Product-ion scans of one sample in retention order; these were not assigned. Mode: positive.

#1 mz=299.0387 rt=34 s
STRONG (>20%): 198.994 200.994 208.990 299.037
MEDIUM (5-20%): 199.997
WEAK (<5%): 210.990

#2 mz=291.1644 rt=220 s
STRONG (>20%): 291.163
MEDIUM (5-20%): 248.109 271.184 289.193
WEAK (<5%): 220.936 272.183

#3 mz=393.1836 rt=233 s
STRONG (>20%): 393.181
MEDIUM (5-20%): 350.130
WEAK (<5%): 351.133

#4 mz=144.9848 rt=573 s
STRONG (>20%): 121.966 123.965
MEDIUM (5-20%): 103.954 105.952 131.962
WEAK (<5%): 133.959
